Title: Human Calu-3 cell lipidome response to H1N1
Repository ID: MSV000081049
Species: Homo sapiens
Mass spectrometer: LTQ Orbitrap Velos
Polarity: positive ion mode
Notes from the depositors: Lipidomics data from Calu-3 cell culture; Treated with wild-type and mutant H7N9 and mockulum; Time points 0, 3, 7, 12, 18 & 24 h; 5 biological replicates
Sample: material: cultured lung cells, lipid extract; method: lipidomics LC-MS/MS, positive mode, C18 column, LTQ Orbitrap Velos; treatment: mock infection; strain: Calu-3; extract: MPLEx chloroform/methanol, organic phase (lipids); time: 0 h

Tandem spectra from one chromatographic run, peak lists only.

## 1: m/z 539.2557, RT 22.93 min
522.1924 3
483.2341 100
287.0813 3
253.1021 18
231.0560 29
175.0018 12
159.0453 37
131.0120 3

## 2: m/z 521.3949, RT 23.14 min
504.3449 63
503.2883 100
485.3037 13
463.2428 15
462.1964 11
461.1427 60
459.8508 14
436.1939 12
433.3944 9
425.4931 12
401.3101 11
327.2021 20
313.1787 13
309.2358 14
297.2104 9
283.2509 19
207.1435 12
167.0368 12

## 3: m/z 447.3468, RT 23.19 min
447.3430 100
438.3618 11
431.1148 12
430.2053 9
429.3428 54
415.3955 10
411.3630 9
405.4817 5
403.2219 7
391.2976 8
387.1417 12
385.0520 5
363.1805 6
307.1748 11
298.3494 28
289.1929 28
141.0766 21
99.0865 6

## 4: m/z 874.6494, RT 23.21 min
857.6176 32
856.5109 35
844.5802 5
838.6302 7
831.6935 5
799.2256 5
789.4215 11
788.4526 5
787.5070 39
776.6808 6
757.5566 8
756.3689 5
689.7129 100
668.0873 5
618.5061 10
590.2516 7
543.1600 6
443.1793 8

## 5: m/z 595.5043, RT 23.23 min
595.5014 95
578.3882 7
577.3680 11
559.1613 5
539.2617 4
537.1586 5
535.9172 2
535.1710 5
313.2296 27
284.3162 6
283.2297 100
269.2077 6
268.1463 95
250.2755 2
178.0579 8
169.0635 3

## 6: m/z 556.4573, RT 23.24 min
556.4561 52
311.2942 100
201.1118 87

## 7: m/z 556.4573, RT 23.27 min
539.4020 8
538.3849 3
356.3162 3
312.1948 2
311.2479 100
246.1294 2
201.0076 42

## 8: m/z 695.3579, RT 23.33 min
578.1194 6
557.4381 100
550.7791 6
439.7691 6
410.8305 6
338.2300 9
327.1736 12
311.2870 6
283.2619 22
262.8831 5
261.8430 5
214.1875 5
185.0768 13
184.0730 81
98.1088 5

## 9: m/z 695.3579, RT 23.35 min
686.8130 30
686.1333 44
683.9998 20
678.6669 34
677.7554 56
676.8985 100
667.9448 20
637.2367 36
635.2288 56
621.4967 47
571.5314 40
564.9621 30
557.6107 82
549.2935 22
520.5466 23
323.1827 32
311.2379 44
184.0255 26

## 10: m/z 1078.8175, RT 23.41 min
1073.4154 13
1063.5288 10
1061.8905 100
1061.0072 40
1003.9980 14
889.7594 10
813.2736 12
753.6183 10
712.8180 14
696.7126 21
687.4902 10
657.7405 15
579.7081 16
523.0862 14
465.4086 26
387.4609 10
347.2144 20
289.2198 39

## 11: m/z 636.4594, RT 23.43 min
619.2746 3
618.3727 5
581.3458 16
301.2695 4
184.0068 100

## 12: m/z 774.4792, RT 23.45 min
757.6257 24
756.5885 23
746.3787 5
742.8158 3
731.6129 20
728.7006 5
724.3774 4
716.5355 5
714.3746 6
697.5222 3
689.4756 8
589.8351 6
524.3488 4
518.3632 3
496.8859 4
421.4961 3
265.1792 3
184.0030 100

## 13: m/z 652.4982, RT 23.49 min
635.3240 59
634.3752 100
625.3655 25
608.3738 55
596.3815 38
580.6382 25
556.1274 32
506.2967 54
464.1768 28
452.5139 28
432.8224 24
396.2062 56
383.4302 28
370.1216 27
325.1353 27
311.3577 26
298.2629 25
284.2423 24

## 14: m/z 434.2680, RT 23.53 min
179.9952 2
179.0349 50
178.0272 100
163.0037 25
162.0085 91
148.9880 2
138.9926 14
137.0007 38
121.9774 3
120.9818 9

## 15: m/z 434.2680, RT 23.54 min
324.0102 2
322.9739 5
321.9119 4
320.9718 3
178.9263 9
177.9677 100
162.9286 2
161.9265 32
136.9928 15

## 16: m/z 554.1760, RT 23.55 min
537.4291 100
536.4677 36
535.6054 11
519.3040 3
496.0995 3
371.1718 3
369.3431 2
298.1311 2
297.2367 13
296.1572 12
295.1873 8
283.2762 3
255.3098 4

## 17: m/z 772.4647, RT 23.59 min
770.9497 3
755.8046 7
754.5775 25
750.5111 3
730.3422 3
726.5391 3
716.0913 3
714.4718 3
713.5367 31
712.6011 4
690.4825 3
667.6202 3
631.5981 11
618.4517 3
600.6234 4
596.1240 3
554.3717 10
183.9877 100

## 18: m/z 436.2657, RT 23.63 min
229.0023 4
183.0414 4
181.9934 3
181.0333 53
180.0255 100
178.0275 4
165.0020 27
164.0068 96
162.0087 4
150.9861 2
140.9908 14
138.9990 39
137.0008 2
123.9755 3
122.9801 10

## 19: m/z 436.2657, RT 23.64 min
418.2938 5
394.1517 2
380.1783 6
379.1017 3
324.8838 2
322.9687 2
229.9405 4
228.9975 7
180.9551 10
179.9525 100
179.0080 6
178.0741 3
165.0229 3
163.9430 28
138.9243 14

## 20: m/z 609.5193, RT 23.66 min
596.2831 15
592.4716 12
591.5745 36
585.2118 9
574.4926 9
567.5997 14
561.2612 13
549.3763 17
530.0735 9
525.0824 9
499.1561 100
497.1101 9
463.3579 10
445.2716 10
435.2850 10
327.2263 20
283.2313 49
282.0883 58

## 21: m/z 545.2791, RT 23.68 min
528.2064 21
527.4238 62
526.6996 13
518.1810 13
509.4221 7
501.3062 10
499.3188 7
489.2747 18
487.3732 9
486.3380 14
485.2707 12
481.5262 7
469.4424 8
461.7681 7
435.1635 100
411.3372 6
381.2050 7
289.2152 6

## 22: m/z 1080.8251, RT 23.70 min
1065.9005 9
1063.8872 100
1063.0480 43
1003.9124 19
939.9788 11
931.8657 14
802.5336 26
640.5481 10
601.5729 9
599.5303 10
505.3751 7
504.2639 22
467.4001 11
425.4361 12
350.2924 16
349.2858 11
348.2945 13
289.2361 9

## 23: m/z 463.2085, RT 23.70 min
463.2083 22
461.1927 12
459.1776 4
224.9785 100
223.9779 17
222.9762 3
208.9834 4
207.9752 4

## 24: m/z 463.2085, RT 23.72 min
461.1857 100
460.2900 35
459.2709 9
458.3262 4
446.3450 4
445.4050 36
444.3115 9
443.2505 5
432.2773 3
427.4085 3
419.2598 3
407.2061 6
406.2997 3
405.3234 3
403.3110 9
400.3530 4
343.3185 4
235.1772 5

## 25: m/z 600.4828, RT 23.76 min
600.4826 32
311.2944 100
215.1276 89
146.9817 3

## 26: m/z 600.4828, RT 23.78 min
582.3628 5
544.3536 2
541.2549 17
477.2686 4
476.3687 18
475.2963 5
343.7286 3
311.2742 100
215.1120 38

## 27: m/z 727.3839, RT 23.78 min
691.5065 4
668.4755 11
668.4172 10
667.4824 12
658.5175 4
641.6182 4
544.5048 14
544.4044 74
543.4921 32
543.3999 100
522.4166 5
521.4200 4
395.1166 5
311.2958 7
215.8980 4
184.0734 16
146.9817 46
145.1161 4

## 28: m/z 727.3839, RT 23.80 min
717.8896 3
711.0573 2
709.3875 6
708.4897 5
696.7393 2
694.9447 6
690.8104 3
686.4454 2
683.6193 3
682.5339 3
671.4741 2
668.4951 13
667.4996 100
651.1282 3
641.2975 3
628.5898 3
543.6119 5
445.2515 6

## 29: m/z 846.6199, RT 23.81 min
846.6248 100
764.3544 3
637.1028 2
625.0178 2
263.1977 2
191.7675 2
189.9174 2
185.0767 2
184.0729 49
176.8315 2
161.9978 2
154.1855 2
113.0985 2
106.9394 2
105.0797 2

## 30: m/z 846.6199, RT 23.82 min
829.6093 8
828.7373 28
811.4026 8
802.7262 7
788.8455 9
787.8346 26
786.5568 5
761.4713 5
759.5980 21
748.7224 5
744.6991 6
723.5039 7
661.6772 100
590.7483 10
564.3721 7
492.4558 8
325.7552 5
184.1003 10
